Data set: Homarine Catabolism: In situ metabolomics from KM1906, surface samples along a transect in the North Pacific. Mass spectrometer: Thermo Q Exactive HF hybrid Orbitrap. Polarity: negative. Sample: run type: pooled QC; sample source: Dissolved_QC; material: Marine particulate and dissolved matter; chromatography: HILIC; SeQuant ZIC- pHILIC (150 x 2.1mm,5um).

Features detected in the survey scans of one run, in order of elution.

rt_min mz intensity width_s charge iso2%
1.89 226.181 7.3e4 6 - -
1.89 163.014 4.2e4 5 - -
1.90 180.030 2.0e5 7 - -
1.90 227.002 1.8e5 9 - -
1.90 207.012 1.6e5 6 - -
1.90 225.008 1.5e5 10 - -
1.90 213.964 9.7e4 5 - -
1.90 172.105 9.3e4 16 - -
1.90 248.072 5.8e4 5 - -
1.92 112.985 2.1e5 6 - -
1.92 300.171 1.1e5 8 - -
1.92 144.045 9.9e4 8 - -
1.92 135.044 8.8e4 8 - -
1.92 183.012 6.8e4 4 - -
1.92 326.188 5.7e4 8 - -
1.93 230.013 1.7e5 5 - -
1.93 296.142 1.3e5 16 - -
1.93 265.148 5.9e4 8 - -
1.93 120.044 5.3e4 5 - -
1.95 78.918 5.9e4 7 - -
1.96 167.019 1.4e5 8 - -
1.96 68.013 9.5e4 7 - -
1.98 187.133 1.9e5 24 - -
1.98 217.042 8.9e4 7 - -
1.98 175.097 6.7e4 13 - -
1.98 127.039 4.7e4 5 - -
1.99 457.075 2.4e5 5 - -
1.99 155.988 2.0e5 7 - -
1.99 109.941 1.7e5 127 - -
1.99 242.049 1.7e5 6 - -
1.99 388.050 1.5e5 5 - -
1.99 211.912 1.2e5 10 - -
1.99 227.314 1.2e5 10 - -
1.99 554.924 9.6e4 5 - -
1.99 228.160 8.8e4 7 - -
1.99 71.013 8.0e4 31 - -
1.99 108.021 6.2e4 7 - -
1.99 99.008 5.2e4 7 - -
2.01 239.000 1.9e5 9 - -
2.01 146.024 1.8e5 15 - -
2.01 154.087 1.8e5 36 - -
2.01 79.956 1.4e5 7 - -
2.01 476.946 1.3e5 4 - -
2.01 220.976 1.3e5 6 - -
2.01 101.023 9.2e4 16 - -
2.01 494.957 8.2e4 6 - -
2.02 193.050 2.4e5 6 - -
2.02 141.091 2.0e5 9 - -
2.02 125.096 1.1e5 5 - -
2.02 198.285 7.9e4 5 - -
2.02 337.331 7.6e4 28 - -
2.04 129.055 2.5e5 6 - -
2.04 237.077 1.7e5 7 - -
2.04 78.966 1.4e5 79 - -
2.04 150.049 1.2e5 6 - -
2.04 260.982 1.1e5 7 - -
2.04 111.936 1.0e5 26 - -
2.04 139.076 8.1e4 6 - -
2.04 238.127 7.5e4 15 - -
2.04 123.492 6.7e4 24 - -
2.06 149.060 2.7e5 10 - -
2.06 237.067 1.2e5 16 - -
2.06 96.008 9.4e4 67 - -
2.06 283.985 8.9e4 4 - -
2.07 61.017 2.1e5 13 - -
2.07 199.097 2.1e5 8 - -
2.07 168.030 1.7e5 6 - -
2.09 61.001 2.2e5 8 - -
2.09 172.991 1.5e5 5 - -
2.09 239.140 1.3e5 166 - -
2.09 193.017 9.0e4 4 - -
2.09 150.001 6.2e4 4 - -
2.09 204.030 5.1e4 11 - -
2.10 123.901 2.2e5 37 - -
2.10 164.035 2.1e5 8 - -
2.10 211.007 1.3e5 5 - -
2.10 265.946 8.6e4 4 - -
2.12 169.066 1.9e5 5 - -
2.12 195.082 1.9e5 6 - -
2.12 222.056 1.6e5 10 - -
2.12 406.988 9.5e4 5 - -
2.12 108.044 7.8e4 5 - -
2.12 182.020 7.7e4 4 - -
2.12 138.940 5.5e4 4 - -
2.12 227.057 5.4e4 6 - -
2.13 358.957 2.5e5 7 - -
2.13 436.934 1.3e5 8 - -
2.13 189.030 8.0e4 11 - -
2.13 185.990 7.6e4 8 - -
2.13 248.080 6.6e4 12 - -
2.15 151.039 2.5e5 10 - -
2.15 136.016 6.6e4 5 - -
2.16 91.029 2.4e5 5 - -
2.16 132.056 2.2e5 5 - -
2.16 145.051 2.1e5 7 - -
2.16 65.013 1.3e5 5 - -
2.16 120.056 1.3e5 5 - -
2.16 163.039 1.2e5 9 - -
2.16 134.035 1.2e5 5 - -
2.16 214.145 1.2e5 6 - -
2.16 105.045 1.1e5 6 - -
2.16 81.045 1.1e5 7 - -
2.16 82.029 1.1e5 11 - -
2.16 152.098 9.2e4 5 - -
2.16 196.040 5.5e4 9 - -
2.18 82.040 2.6e5 5 - -
2.18 213.023 1.8e5 6 - -
2.18 120.044 1.4e5 11 - -
2.18 224.035 1.3e5 12 - -
2.18 149.000 9.3e4 4 - -
2.18 136.051 8.2e4 9 - -
2.18 128.034 7.9e4 45 - -
2.19 229.025 1.1e5 5 - -
2.19 206.046 5.6e4 28 - -
2.19 227.092 4.5e4 6 - -
2.19 188.100 4.1e4 6 - -
2.21 149.024 2.7e5 6 - -
2.21 212.035 2.6e5 4 - -
2.21 75.989 1.1e5 4 - -
2.21 215.128 6.7e4 16 - -
2.21 83.013 6.3e4 6 - -
2.21 118.917 4.8e4 14 - -
2.22 166.081 2.4e5 4 - -
2.22 186.055 1.9e5 5 - -
2.22 192.030 1.8e5 6 - -
2.22 127.075 1.7e5 7 - -
2.22 128.050 1.7e5 5 - -
2.22 256.029 1.6e5 8 - -
2.22 198.056 1.4e5 5 - -
2.22 192.042 1.3e5 5 - -
2.22 215.092 1.2e5 5 - -
2.22 125.060 1.2e5 7 - -
2.22 240.030 1.2e5 15 - -
2.22 217.108 1.1e5 6 - -
2.22 187.061 9.9e4 12 - -
2.22 269.943 9.8e4 7 - -
2.22 225.031 9.8e4 4 - -
2.22 201.076 8.4e4 14 - -
2.22 205.025 8.2e4 6 - -
2.22 215.010 6.5e4 49 - -
2.22 203.128 4.9e4 10 - -
2.24 199.051 2.0e5 4 - -
2.24 157.050 1.8e5 5 - -
2.24 189.019 1.8e5 5 - -
2.24 155.071 1.7e5 7 - -
2.24 187.051 1.4e5 3 - -
2.24 127.039 1.4e5 5 - -
2.24 161.081 1.4e5 5 - -
2.24 158.082 1.3e5 5 - -
2.24 213.030 1.1e5 5 - -
2.24 137.035 1.1e5 6 - -
2.24 211.097 9.7e4 5 - -
2.24 113.023 8.4e4 6 - -
2.24 141.055 8.4e4 16 - -
2.24 148.040 8.3e4 5 - -
2.24 203.092 8.1e4 14 - -
2.24 223.051 7.6e4 5 - -
2.24 180.029 7.3e4 6 - -
2.24 113.060 7.3e4 17 - -
2.24 123.044 7.1e4 12 - -
2.24 175.097 5.9e4 9 - -
2.24 138.941 5.4e4 10 - -
2.24 83.049 4.4e4 8 - -
2.24 80.916 4.4e4 9 - -
2.25 129.055 1.9e5 68 - -
2.25 98.024 1.7e5 15 - -
2.25 313.176 1.5e5 10 - -
2.25 136.039 1.3e5 9 - -
2.25 122.071 1.1e5 5 - -
2.25 195.056 1.0e5 5 - -
2.25 238.051 1.0e5 5 - -
2.25 197.035 7.1e4 8 - -
2.25 99.044 6.0e4 17 - -
2.27 243.160 2.0e5 5 - -
2.27 188.093 7.7e4 32 - -
2.28 119.024 5.8e4 17 - -
2.30 162.959 8.8e4 62 - -
2.31 122.967 1.1e5 42 - -
2.31 88.987 8.8e4 12 - -
2.31 227.057 5.4e4 34 - -
2.31 186.933 3.9e4 6 - -
2.33 61.017 1.6e5 12 - -
2.33 211.912 1.1e5 7 - -
2.33 208.934 7.7e4 78 - -
2.33 233.924 6.0e4 7 - -
2.34 151.006 7.2e4 20 - -
2.34 408.939 5.7e4 11 - -
2.34 358.881 5.4e4 12 - -
2.36 195.906 1.6e5 111 - -
2.36 330.962 8.5e4 11 - -
2.36 118.926 4.4e4 18 - -
2.38 186.113 8.6e4 17 - -
2.38 228.932 6.7e4 42 - -
2.38 63.991 4.6e4 11 - -
2.38 141.937 4.3e4 7 - -
2.38 93.044 4.3e4 18 - -
2.38 165.040 4.2e4 8 - -
2.39 227.129 1.4e5 17 - -
2.39 65.013 5.1e4 7 - -
2.39 350.861 4.3e4 12 - -
